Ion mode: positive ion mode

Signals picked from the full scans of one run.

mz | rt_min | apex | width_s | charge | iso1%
129.963 | 1.33 | 6.0e0 | 9 | - | -
499.960 | 1.39 | 2.7e1 | 3 | - | -
114.038 | 1.39 | 1.3e1 | 7 | - | -
434.882 | 1.39 | 1.3e1 | 8 | - | -
201.963 | 1.41 | 3.0e1 | 11 | - | -
185.987 | 1.45 | 1.9e1 | 7 | - | -
101.015 | 1.45 | 1.4e1 | 8 | - | -
172.980 | 1.45 | 1.3e1 | 9 | - | -
100.963 | 1.46 | 2.4e1 | 8 | - | -
178.990 | 1.46 | 1.3e1 | 17 | - | -
477.826 | 1.46 | 1.3e1 | 5 | - | -
119.959 | 1.46 | 1.3e1 | 14 | - | -
109.971 | 1.50 | 2.0e1 | 17 | - | -
443.766 | 1.50 | 1.0e1 | 4 | - | -
104.107 | 1.50 | 8.1e0 | 5 | - | -
179.079 | 1.50 | 8.1e0 | 5 | - | -
108.517 | 1.50 | 5.1e0 | 8 | - | -
101.510 | 1.51 | 2.0e1 | 12 | - | -
153.965 | 1.51 | 1.4e1 | 21 | - | -
250.865 | 1.51 | 9.1e0 | 7 | - | -
155.972 | 1.53 | 2.4e1 | 8 | - | -
101.011 | 1.53 | 2.0e1 | 11 | - | -
337.837 | 1.53 | 7.1e0 | 8 | - | -
459.813 | 1.56 | 1.8e1 | 8 | - | -
399.743 | 1.56 | 5.1e0 | 11 | - | -
223.988 | 1.58 | 7.1e0 | 11 | - | -
384.845 | 1.58 | 7.1e0 | 11 | - | -
110.980 | 1.60 | 1.6e1 | 18 | - | -
304.853 | 1.60 | 1.2e1 | 5 | - | -
130.967 | 1.60 | 1.2e1 | 6 | - | -
100.960 | 1.62 | 2.8e1 | 14 | - | -
104.954 | 1.62 | 7.1e0 | 21 | - | -
113.964 | 1.63 | 2.0e1 | 8 | - | -
410.786 | 1.63 | 9.1e0 | 9 | - | -
339.832 | 1.63 | 9.1e0 | 6 | - | -
440.775 | 1.63 | 9.1e0 | 11 | - | -
226.875 | 1.63 | 5.1e0 | 11 | - | -
163.966 | 1.65 | 1.5e1 | 6 | - | -
113.039 | 1.65 | 1.1e1 | 12 | - | -
183.966 | 1.65 | 9.1e0 | 8 | - | -
297.862 | 1.67 | 1.6e1 | 12 | - | -
113.942 | 1.67 | 1.5e1 | 17 | - | -
400.747 | 1.67 | 1.2e1 | 8 | - | -
577.645 | 1.67 | 5.2e0 | 8 | - | -
185.997 | 1.68 | 2.1e1 | 15 | - | -
158.006 | 1.68 | 1.9e1 | 12 | - | -
157.977 | 1.68 | 1.7e1 | 6 | - | -
250.861 | 1.68 | 1.4e1 | 7 | - | -
105.963 | 1.68 | 1.1e1 | 13 | - | -
108.964 | 1.70 | 2.0e1 | 24 | - | -
281.053 | 1.72 | 2.3e1 | 7 | - | -
299.863 | 1.72 | 1.1e1 | 11 | - | -
470.783 | 1.72 | 8.1e0 | 9 | - | -
297.087 | 1.73 | 2.9e1 | 55 | - | -
288.847 | 1.73 | 1.2e1 | 7 | - | -
156.972 | 1.75 | 1.4e1 | 5 | - | -
178.995 | 1.75 | 1.3e1 | 11 | - | -
236.944 | 1.75 | 1.3e1 | 14 | - | -
552.663 | 1.75 | 5.1e0 | 7 | - | -
289.845 | 1.77 | 2.4e1 | 10 | - | -
311.033 | 1.77 | 1.6e1 | 5 | - | -
330.873 | 1.77 | 1.1e1 | 11 | - | -
103.965 | 1.79 | 2.9e1 | 33 | - | -
161.974 | 1.79 | 2.2e1 | 12 | - | -
163.101 | 1.79 | 1.3e1 | 23 | - | -
341.821 | 1.79 | 1.0e1 | 10 | - | -
339.828 | 1.79 | 8.9e0 | 9 | - | -
281.057 | 1.80 | 2.6e1 | 5 | - | -
457.824 | 1.80 | 5.1e0 | 6 | - | -
298.855 | 1.82 | 1.5e1 | 8 | - | -
250.867 | 1.82 | 1.3e1 | 6 | - | -
221.089 | 1.82 | 1.3e1 | 16 | - | -
291.984 | 1.82 | 1.1e1 | 10 | - | -
128.030 | 1.82 | 6.7e0 | 12 | - | -
130.967 | 1.84 | 1.3e1 | 12 | - | -
124.959 | 1.85 | 1.1e1 | 11 | - | -
149.046 | 1.85 | 9.6e0 | 4 | - | -
307.086 | 1.87 | 1.1e1 | 6 | - | -
252.861 | 1.89 | 1.5e1 | 7 | - | -
266.899 | 1.89 | 6.1e0 | 12 | - | -
261.866 | 1.90 | 1.9e1 | 8 | - | -
459.825 | 1.90 | 1.4e1 | 9 | - | -
452.771 | 1.90 | 5.1e0 | 15 | - | -
135.974 | 1.92 | 2.9e1 | 5 | - | -
102.965 | 1.94 | 1.6e1 | 10 | - | -
124.961 | 1.94 | 1.2e1 | 6 | - | -
108.519 | 1.94 | 7.1e0 | 7 | - | -
102.957 | 1.96 | 1.3e1 | 9 | - | -
158.005 | 1.97 | 2.5e1 | 13 | - | -
185.923 | 2.01 | 5.1e0 | 7 | - | -
118.966 | 2.06 | 1.7e1 | 12 | - | -
313.905 | 2.06 | 1.3e1 | 12 | - | -
300.867 | 2.07 | 2.1e1 | 13 | - | -
153.965 | 2.07 | 1.4e1 | 10 | - | -
108.965 | 2.09 | 1.9e1 | 10 | - | -
119.959 | 2.09 | 1.9e1 | 12 | - | -
183.968 | 2.09 | 1.0e1 | 7 | - | -
223.068 | 2.09 | 7.7e0 | 12 | - | -
178.993 | 2.11 | 2.2e1 | 15 | - | -
159.962 | 2.13 | 1.7e1 | 9 | - | -
199.919 | 2.13 | 7.1e0 | 6 | - | -
421.850 | 2.13 | 7.1e0 | 10 | - | -
109.516 | 2.14 | 8.1e0 | 14 | - | -
165.983 | 2.14 | 6.1e0 | 10 | - | -
179.071 | 2.16 | 1.0e1 | 12 | - | -
272.873 | 2.18 | 1.6e1 | 9 | - | -
146.959 | 2.18 | 1.4e1 | 9 | - | -
158.005 | 2.19 | 2.5e1 | 9 | - | -
349.911 | 2.19 | 7.1e0 | 6 | - | -
108.962 | 2.21 | 2.2e1 | 7 | - | -
300.862 | 2.21 | 2.1e1 | 7 | - | -
118.960 | 2.21 | 1.5e1 | 12 | - | -
111.521 | 2.21 | 7.1e0 | 9 | - | -
102.509 | 2.23 | 1.5e1 | 18 | - | -
236.942 | 2.23 | 1.4e1 | 8 | - | -
382.847 | 2.23 | 1.1e1 | 4 | - | -
271.891 | 2.23 | 1.0e1 | 6 | - | -
267.900 | 2.24 | 2.8e1 | 13 | - | -
155.972 | 2.24 | 1.3e1 | 8 | - | -
185.988 | 2.24 | 1.3e1 | 12 | - | -
250.867 | 2.24 | 1.3e1 | 6 | - | -
263.893 | 2.24 | 1.2e1 | 7 | - | -
128.031 | 2.24 | 6.3e0 | 8 | - | -
481.732 | 2.26 | 7.1e0 | 5 | - | -
108.966 | 2.28 | 2.4e1 | 12 | - | -
103.966 | 2.28 | 1.7e1 | 18 | - | -
442.774 | 2.28 | 1.4e1 | 9 | - | -
147.952 | 2.30 | 2.4e1 | 13 | - | -
153.962 | 2.30 | 2.2e1 | 46 | - | -
445.763 | 2.30 | 1.3e1 | 17 | - | -
259.854 | 2.30 | 1.2e1 | 13 | - | -
401.748 | 2.30 | 1.1e1 | 7 | - | -
333.828 | 2.30 | 9.1e0 | 8 | - | -
399.743 | 2.30 | 6.1e0 | 9 | - | -
119.964 | 2.31 | 1.9e1 | 23 | - | -
296.882 | 2.31 | 1.3e1 | 9 | - | -
403.743 | 2.33 | 1.5e1 | 9 | - | -
331.834 | 2.33 | 1.2e1 | 9 | - | -
383.847 | 2.33 | 7.1e0 | 6 | - | -
128.955 | 2.35 | 2.9e1 | 77 | - | -
112.018 | 2.36 | 2.6e1 | 8 | - | -
283.864 | 2.36 | 1.4e1 | 7 | - | -
155.974 | 2.36 | 1.2e1 | 17 | - | -
108.517 | 2.36 | 1.1e1 | 53 | - | -
306.879 | 2.38 | 1.3e1 | 7 | - | -
439.776 | 2.38 | 7.1e0 | 10 | - | -
109.969 | 2.40 | 1.7e1 | 11 | - | -
297.081 | 2.40 | 1.6e1 | 12 | - | -
405.744 | 2.40 | 1.5e1 | 6 | - | -
267.907 | 2.41 | 2.0e1 | 9 | - | -
299.860 | 2.41 | 1.4e1 | 5 | - | -
272.878 | 2.43 | 2.3e1 | 8 | - | -
156.981 | 2.43 | 2.1e1 | 8 | - | -
403.755 | 2.43 | 1.9e1 | 7 | - | -
195.914 | 2.43 | 8.1e0 | 11 | - | -
124.962 | 2.45 | 1.5e1 | 27 | - | -
291.835 | 2.45 | 1.4e1 | 8 | - | -
459.815 | 2.45 | 1.0e1 | 5 | - | -
624.629 | 2.45 | 5.1e0 | 10 | - | -
178.991 | 2.47 | 2.5e1 | 29 | - | -
444.771 | 2.47 | 1.2e1 | 7 | - | -
378.847 | 2.47 | 1.0e1 | 8 | - | -
112.955 | 2.47 | 9.1e0 | 8 | - | -
269.867 | 2.47 | 7.4e0 | 8 | - | -
495.783 | 2.47 | 4.1e0 | 8 | - | -
211.428 | 2.48 | 9.1e0 | 14 | - | -
102.013 | 2.48 | 7.7e0 | 15 | - | -
300.866 | 2.50 | 2.3e1 | 5 | - | -
303.864 | 2.50 | 1.3e1 | 15 | - | -
270.878 | 2.52 | 9.7e0 | 8 | - | -
199.931 | 2.52 | 9.1e0 | 4 | - | -
410.784 | 2.52 | 9.1e0 | 9 | - | -
418.776 | 2.52 | 5.1e0 | 10 | - | -
178.997 | 2.53 | 2.7e1 | 9 | - | -
272.872 | 2.53 | 1.8e1 | 9 | - | -
135.975 | 2.55 | 2.1e1 | 27 | - | -
130.968 | 2.55 | 1.6e1 | 6 | - | -
112.960 | 2.55 | 1.3e1 | 16 | - | -
161.976 | 2.58 | 1.1e1 | 17 | - | -
128.032 | 2.58 | 5.1e0 | 9 | - | -
446.776 | 2.60 | 1.5e1 | 8 | - | -
407.751 | 2.60 | 1.2e1 | 6 | - | -
337.842 | 2.60 | 8.1e0 | 8 | - | -
126.970 | 2.62 | 2.3e1 | 18 | - | -
113.941 | 2.62 | 2.0e1 | 48 | - | -
109.972 | 2.62 | 1.9e1 | 14 | - | -
189.931 | 2.62 | 8.1e0 | 8 | - | -
124.962 | 2.64 | 1.5e1 | 12 | - | -
281.057 | 2.64 | 1.4e1 | 9 | - | -
127.041 | 2.64 | 7.1e0 | 6 | - | -
103.962 | 2.65 | 1.7e1 | 7 | - | -
155.970 | 2.65 | 1.7e1 | 13 | - | -
404.740 | 2.65 | 1.3e1 | 12 | - | -
108.521 | 2.65 | 1.1e1 | 6 | - | -
102.968 | 2.65 | 1.1e1 | 10 | - | -
102.009 | 2.65 | 8.9e0 | 6 | - | -
211.435 | 2.65 | 8.1e0 | 11 | - | -
156.995 | 2.67 | 1.5e1 | 9 | - | -
461.810 | 2.67 | 7.1e0 | 9 | - | -
163.102 | 2.67 | 6.1e0 | 14 | - | -
223.993 | 2.69 | 1.2e1 | 12 | - | -
297.089 | 2.70 | 1.4e1 | 12 | - | -
110.955 | 2.70 | 7.9e0 | 9 | - | -
433.752 | 2.72 | 1.3e1 | 8 | - | -
110.979 | 2.74 | 2.5e1 | 29 | - | -
289.849 | 2.74 | 1.6e1 | 8 | - | -
440.778 | 2.74 | 1.2e1 | 6 | - | -
281.053 | 2.74 | 1.0e1 | 5 | - | -
274.858 | 2.74 | 8.1e0 | 10 | - | -
143.461 | 2.74 | 5.1e0 | 6 | - | -
113.943 | 2.75 | 1.9e1 | 26 | - | -
250.864 | 2.75 | 1.4e1 | 14 | - | -
286.849 | 2.75 | 7.1e0 | 11 | - | -
108.965 | 2.77 | 2.6e1 | 45 | - | -
147.955 | 2.77 | 2.4e1 | 8 | - | -
405.746 | 2.79 | 1.3e1 | 12 | - | -
272.874 | 2.81 | 1.9e1 | 6 | - | -
118.965 | 2.81 | 1.7e1 | 16 | - | -
161.971 | 2.81 | 1.3e1 | 24 | - | -
267.907 | 2.82 | 2.3e1 | 5 | - | -
332.864 | 2.82 | 1.1e1 | 12 | - | -
126.972 | 2.84 | 2.3e1 | 27 | - | -
185.991 | 2.84 | 1.6e1 | 6 | - | -
184.926 | 2.84 | 7.1e0 | 9 | - | -
333.826 | 2.86 | 1.1e1 | 7 | - | -
119.961 | 2.87 | 2.6e1 | 38 | - | -
446.768 | 2.89 | 1.7e1 | 6 | - | -
124.964 | 2.91 | 1.5e1 | 9 | - | -
153.957 | 2.91 | 1.3e1 | 8 | - | -
128.034 | 2.91 | 7.1e0 | 10 | - | -
301.864 | 2.92 | 2.4e1 | 10 | - | -
442.771 | 2.92 | 1.3e1 | 7 | - | -
257.858 | 2.92 | 1.1e1 | 11 | - | -
343.815 | 2.92 | 5.1e0 | 6 | - | -
128.956 | 2.94 | 2.7e1 | 10 | - | -
298.868 | 2.94 | 2.6e1 | 12 | - | -
376.847 | 2.94 | 6.7e0 | 10 | - | -
156.990 | 2.96 | 2.1e1 | 9 | - | -
161.969 | 2.96 | 1.2e1 | 21 | - | -
508.733 | 2.96 | 5.1e0 | 14 | - | -
109.971 | 2.98 | 2.1e1 | 14 | - | -
281.053 | 2.98 | 1.3e1 | 13 | - | -
331.813 | 2.98 | 9.9e0 | 10 | - | -
447.775 | 2.98 | 8.0e0 | 7 | - | -
148.942 | 2.98 | 5.1e0 | 5 | - | -
103.966 | 2.99 | 1.7e1 | 15 | - | -
437.776 | 2.99 | 1.5e1 | 9 | - | -
459.812 | 2.99 | 1.0e1 | 5 | - | -
102.963 | 3.01 | 1.4e1 | 18 | - | -
400.748 | 3.01 | 1.2e1 | 5 | - | -
402.747 | 3.01 | 9.1e0 | 9 | - | -
158.004 | 3.03 | 2.8e1 | 21 | - | -
112.964 | 3.03 | 9.8e0 | 8 | - | -
298.863 | 3.04 | 2.0e1 | 9 | - | -
110.980 | 3.04 | 1.9e1 | 7 | - | -
293.885 | 3.04 | 1.3e1 | 10 | - | -
236.942 | 3.04 | 1.2e1 | 16 | - | -
202.426 | 3.04 | 9.1e0 | 7 | - | -
153.133 | 3.04 | 8.1e0 | 12 | - | -
299.869 | 3.06 | 1.6e1 | 7 | - | -
384.847 | 3.06 | 9.1e0 | 14 | - | -
143.459 | 3.06 | 4.1e0 | 10 | - | -
147.953 | 3.08 | 2.1e1 | 8 | - | -
616.656 | 3.08 | 5.1e0 | 7 | - | -
178.998 | 3.11 | 2.4e1 | 10 | - | -
291.842 | 3.11 | 1.1e1 | 8 | - | -
158.007 | 3.13 | 2.3e1 | 10 | - | -
156.995 | 3.13 | 1.4e1 | 8 | - | -
187.928 | 3.13 | 1.3e1 | 8 | - | -
313.913 | 3.15 | 1.3e1 | 6 | - | -
285.855 | 3.15 | 1.0e1 | 11 | - | -
135.971 | 3.16 | 1.9e1 | 22 | - | -
146.059 | 3.16 | 1.3e1 | 8 | - | -
153.967 | 3.18 | 1.6e1 | 11 | - | -
124.960 | 3.18 | 1.5e1 | 11 | - | -
159.965 | 3.18 | 1.4e1 | 10 | - | -
729.710 | 3.23 | 1.4e1 | 7 | - | -
153.057 | 3.25 | 1.2e1 | 6 | - | -
114.953 | 3.26 | 1.9e1 | 9 | - | -
401.751 | 3.30 | 1.0e1 | 8 | - | -
108.963 | 3.32 | 2.6e1 | 9 | - | -
116.974 | 3.32 | 2.1e1 | 12 | - | -
108.518 | 3.32 | 1.5e1 | 23 | - | -
313.910 | 3.32 | 1.4e1 | 8 | - | -
383.857 | 3.32 | 9.6e0 | 8 | - | -
302.869 | 3.33 | 2.7e1 | 5 | - | -
113.015 | 3.33 | 1.2e1 | 5 | - | -
145.049 | 3.38 | 1.8e1 | 11 | - | -
126.969 | 3.38 | 1.5e1 | 12 | - | -
281.055 | 3.38 | 1.5e1 | 24 | - | -
131.055 | 3.38 | 1.3e1 | 7 | - | -
161.974 | 3.40 | 1.3e1 | 9 | - | -
178.992 | 3.42 | 3.0e1 | 35 | - | -
158.003 | 3.42 | 2.8e1 | 12 | - | -
118.963 | 3.42 | 1.5e1 | 6 | - | -
329.839 | 3.42 | 1.5e1 | 7 | - | -
448.792 | 3.42 | 7.5e0 | 11 | - | -
259.856 | 3.43 | 1.9e1 | 13 | - | -
109.969 | 3.43 | 1.9e1 | 14 | - | -
285.854 | 3.43 | 1.1e1 | 8 | - | -
110.956 | 3.45 | 9.6e0 | 10 | - | -
113.016 | 3.47 | 1.3e1 | 16 | - | -
130.160 | 3.47 | 1.1e1 | 10 | - | -
112.517 | 3.50 | 1.2e1 | 32 | - | -
407.749 | 3.52 | 1.0e1 | 11 | - | -
119.962 | 3.54 | 2.3e1 | 49 | - | -
244.888 | 3.54 | 9.1e0 | 11 | - | -
133.936 | 3.54 | 7.3e0 | 18 | - | -
285.847 | 3.55 | 1.0e1 | 7 | - | -
128.956 | 3.57 | 2.9e1 | 15 | - | -
287.850 | 3.57 | 1.5e1 | 10 | - | -
187.927 | 3.57 | 1.5e1 | 11 | - | -
183.964 | 3.57 | 1.0e1 | 8 | - | -
298.862 | 3.59 | 2.0e1 | 7 | - | -
187.987 | 3.59 | 1.3e1 | 6 | - | -
336.833 | 3.59 | 1.0e1 | 8 | - | -
445.771 | 3.59 | 1.0e1 | 10 | - | -
144.988 | 3.59 | 1.0e1 | 6 | - | -
112.958 | 3.59 | 9.1e0 | 9 | - | -
127.970 | 3.59 | 7.1e0 | 9 | - | -
102.965 | 3.60 | 1.4e1 | 9 | - | -
142.990 | 3.62 | 3.0e1 | 15 | - | -
113.969 | 3.62 | 2.5e1 | 7 | - | -
116.969 | 3.62 | 2.3e1 | 10 | - | -
299.871 | 3.62 | 1.7e1 | 14 | - | -
189.931 | 3.62 | 9.1e0 | 9 | - | -
124.965 | 3.64 | 1.6e1 | 5 | - | -
153.963 | 3.66 | 2.3e1 | 38 | - | -
306.895 | 3.66 | 1.1e1 | 6 | - | -
165.994 | 3.66 | 8.1e0 | 7 | - | -
130.009 | 3.66 | 7.1e0 | 9 | - | -
100.442 | 3.66 | 6.1e0 | 7 | - | -
137.065 | 3.67 | 1.9e1 | 6 | - | -
147.954 | 3.69 | 1.9e1 | 14 | - | -
297.091 | 3.69 | 1.3e1 | 16 | - | -
329.822 | 3.69 | 1.1e1 | 13 | - | -
126.969 | 3.71 | 2.3e1 | 16 | - | -
102.012 | 3.71 | 1.2e1 | 46 | - | -
109.971 | 3.72 | 2.2e1 | 43 | - | -
301.872 | 3.72 | 2.0e1 | 19 | - | -
110.981 | 3.74 | 2.0e1 | 32 | - | -
187.932 | 3.74 | 1.9e1 | 9 | - | -
135.972 | 3.74 | 1.7e1 | 26 | - | -
130.965 | 3.74 | 1.7e1 | 9 | - | -
332.829 | 3.74 | 9.1e0 | 6 | - | -
149.936 | 3.74 | 7.1e0 | 13 | - | -
298.864 | 3.76 | 2.1e1 | 12 | - | -
287.854 | 3.77 | 1.7e1 | 4 | - | -
102.010 | 3.77 | 8.1e0 | 7 | - | -
128.033 | 3.77 | 6.1e0 | 7 | - | -
163.078 | 3.79 | 3.0e1 | 4 | - | -
131.052 | 3.79 | 2.8e1 | 5 | - | -
108.516 | 3.79 | 1.3e1 | 10 | - | -
446.773 | 3.79 | 1.1e1 | 14 | - | -
174.960 | 3.79 | 4.1e0 | 8 | - | -
267.898 | 3.81 | 2.2e1 | 7 | - | -
126.973 | 3.81 | 1.8e1 | 15 | - | -
112.522 | 3.81 | 1.4e1 | 8 | - | -
181.930 | 3.81 | 8.4e0 | 7 | - | -
386.847 | 3.81 | 8.1e0 | 15 | - | -
128.956 | 3.83 | 2.7e1 | 22 | - | -
302.872 | 3.83 | 2.7e1 | 7 | - | -
118.966 | 3.83 | 2.0e1 | 5 | - | -
116.973 | 3.84 | 2.1e1 | 10 | - | -
236.942 | 3.84 | 1.1e1 | 7 | - | -
288.858 | 3.84 | 8.1e0 | 6 | - | -
153.128 | 3.84 | 6.6e0 | 7 | - | -
112.956 | 3.86 | 9.1e0 | 10 | - | -
183.972 | 3.88 | 9.2e0 | 8 | - | -
127.040 | 3.89 | 2.4e1 | 8 | - | -
162.066 | 3.91 | 2.3e1 | 6 | - | -
145.054 | 3.91 | 2.2e1 | 8 | - | -
102.509 | 3.91 | 2.0e1 | 44 | - | -
176.974 | 3.93 | 3.1e1 | 9 | - | -
261.868 | 3.95 | 1.8e1 | 12 | - | -
113.943 | 3.96 | 2.0e1 | 14 | - | -
187.929 | 3.96 | 1.9e1 | 12 | - | -
236.998 | 3.98 | 2.0e1 | 7 | - | -
155.972 | 4.00 | 1.8e1 | 23 | - | -
272.874 | 4.00 | 1.7e1 | 12 | - | -
383.843 | 4.00 | 1.3e1 | 8 | - | -
736.985 | 4.00 | 9.1e0 | 7 | - | -
100.861 | 4.00 | 6.5e0 | 12 | - | -
106.994 | 4.00 | 5.1e0 | 5 | - | -
126.970 | 4.01 | 2.3e1 | 16 | - | -
270.862 | 4.01 | 1.0e1 | 13 | - | -
103.963 | 4.03 | 1.3e1 | 14 | - | -
295.120 | 4.03 | 1.3e1 | 7 | - | -
477.811 | 4.03 | 7.6e0 | 9 | - | -
113.019 | 4.05 | 2.5e1 | 9 | - | -
178.992 | 4.05 | 2.5e1 | 11 | - | -
130.969 | 4.05 | 1.4e1 | 9 | - | -
102.131 | 4.05 | 9.1e0 | 5 | - | -
102.016 | 4.05 | 7.1e0 | 19 | - | -
112.518 | 4.06 | 1.6e1 | 10 | - | -
267.905 | 4.08 | 2.3e1 | 16 | - | -
161.972 | 4.08 | 1.6e1 | 21 | - | -
119.963 | 4.10 | 1.8e1 | 16 | - | -
100.311 | 4.10 | 9.1e0 | 9 | - | -
124.961 | 4.12 | 1.7e1 | 9 | - | -
